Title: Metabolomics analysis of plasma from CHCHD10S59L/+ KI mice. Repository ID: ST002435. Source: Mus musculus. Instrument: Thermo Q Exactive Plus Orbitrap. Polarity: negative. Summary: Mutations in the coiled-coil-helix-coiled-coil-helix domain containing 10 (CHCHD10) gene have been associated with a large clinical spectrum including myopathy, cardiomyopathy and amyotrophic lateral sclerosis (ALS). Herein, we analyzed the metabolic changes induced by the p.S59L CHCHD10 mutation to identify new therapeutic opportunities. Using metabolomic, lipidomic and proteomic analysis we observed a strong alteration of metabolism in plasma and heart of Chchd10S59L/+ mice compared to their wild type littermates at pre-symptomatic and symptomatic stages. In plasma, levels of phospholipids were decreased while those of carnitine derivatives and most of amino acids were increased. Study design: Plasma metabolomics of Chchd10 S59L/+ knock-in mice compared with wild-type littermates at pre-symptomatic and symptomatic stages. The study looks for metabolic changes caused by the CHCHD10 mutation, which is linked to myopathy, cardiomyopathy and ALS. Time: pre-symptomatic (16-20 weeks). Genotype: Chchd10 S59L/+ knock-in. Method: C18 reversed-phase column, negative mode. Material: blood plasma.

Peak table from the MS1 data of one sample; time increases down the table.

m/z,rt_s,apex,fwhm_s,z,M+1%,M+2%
554.720,1,6.8e5,2,-,-,-
98.906,1,5.1e5,1,-,-,-
484.790,1,2.7e5,5,-,-,-
310.865,1,2.3e5,7,-,-,-
176.857,1,1.8e5,1,-,-,-
264.874,1,1.8e5,5,-,-,-
482.790,1,1.0e6,2,-,-,-
334.864,1,9.8e5,4,-,-,-
408.789,1,7.6e5,2,-,-,-
335.862,1,7.1e5,4,-,-,-
298.835,1,6.5e5,5,-,-,-
321.873,1,5.1e5,6,1,17,-
498.785,1,4.6e5,4,-,-,-
349.868,1,4.6e5,6,-,-,-
262.859,1,4.5e5,5,-,-,-
306.869,1,4.4e5,5,-,-,-
424.784,1,4.1e5,2,-,-,-
280.869,1,2.5e5,4,-,-,-
324.835,1,2.2e5,4,-,-,-
300.832,1,2.0e5,4,-,-,-
340.836,1,1.8e5,6,-,-,-
252.830,1,1.7e5,5,-,-,-
386.842,2,2.9e5,5,-,-,-
362.876,2,2.5e5,26,-,-,-
128.877,6,4.8e5,12,-,-,-
164.835,8,2.0e5,13,-,-,-
160.841,9,5.9e5,13,-,-,-
136.871,10,1.8e5,18,-,-,-
162.838,10,5.6e5,14,-,-,-
119.034,14,3.7e5,3,-,-,-
172.829,15,2.2e5,18,-,-,-
118.926,16,3.1e5,2,-,-,-
170.833,16,4.4e5,15,-,-,-
168.835,16,3.2e5,16,-,-,-
207.836,17,2.0e5,26,-,-,-
290.854,17,2.9e5,10,1,16,-
173.925,20,5.4e5,10,-,-,-
163.897,20,1.8e5,8,-,-,-
118.932,20,3.0e5,3,-,-,-
158.892,21,2.0e5,25,-,-,-
205.839,22,2.1e5,27,-,-,-
306.860,22,1.9e5,22,-,-,-
162.893,22,4.9e5,26,-,-,-
90.932,23,8.0e5,25,-,-,-
136.891,23,4.4e5,22,-,-,-
119.034,23,4.4e5,28,-,-,-
257.857,23,2.7e5,22,-,-,-
135.894,23,1.7e5,15,-,-,-
348.860,23,3.0e5,23,-,-,-
92.928,23,3.1e5,6,-,-,-
164.895,24,2.2e5,25,-,-,-
161.893,24,2.2e5,26,-,-,-
199.851,27,1.9e5,19,-,-,-
160.892,27,3.5e5,25,-,-,-
190.888,27,1.7e5,25,-,-,-
118.932,28,4.4e5,18,-,-,-
156.894,28,3.1e5,22,-,-,-
257.914,29,2.4e5,22,-,-,-
420.842,29,1.9e5,16,-,-,-
159.893,30,3.4e5,25,-,-,-
194.924,30,2.2e5,30,-,-,-
381.787,30,2.5e5,16,-,-,-
216.853,30,4.6e5,20,-,-,-
315.864,30,2.2e5,23,-,-,-
92.928,31,3.3e5,9,-,-,-
500.785,31,3.4e5,16,-,-,-
116.940,31,3.1e5,2,-,-,-
146.923,31,3.0e5,27,-,-,-
218.854,31,3.0e5,19,-,-,-
200.858,31,2.3e5,15,-,-,-
241.883,31,2.2e5,20,-,-,-
173.871,31,2.0e5,15,-,-,-
100.932,31,1.7e5,9,-,-,-
467.712,31,1.7e5,13,-,-,-
285.909,32,3.5e5,22,-,-,-
237.930,32,2.3e5,21,-,-,-
233.947,32,2.5e5,22,-,-,-
224.861,32,2.0e5,19,-,-,-
350.859,33,5.1e5,18,-,-,-
251.822,33,2.5e5,17,-,-,-
311.834,33,2.5e5,18,1,28,-
205.861,33,2.2e5,19,-,-,-
217.861,33,4.3e5,18,-,-,-
145.923,33,3.0e5,22,1,11,-
287.776,33,3.0e5,16,1,30,-
203.845,33,1.9e5,18,-,-,-
191.846,33,1.8e5,18,-,-,-
236.930,33,4.8e5,20,-,-,-
259.856,33,4.7e5,18,-,-,-
100.925,33,2.8e5,17,-,-,-
208.935,34,2.4e5,18,-,-,-
189.850,34,4.9e5,19,-,-,-
311.852,34,4.3e5,20,-,-,-
179.936,35,6.3e5,22,-,-,-
117.918,35,4.6e5,4,-,-,-
329.839,35,1.9e5,18,-,-,-
342.825,35,3.5e5,18,-,-,-
187.850,36,2.1e5,16,-,-,-
239.903,36,8.0e5,21,-,-,-
395.781,36,2.3e5,10,-,-,-
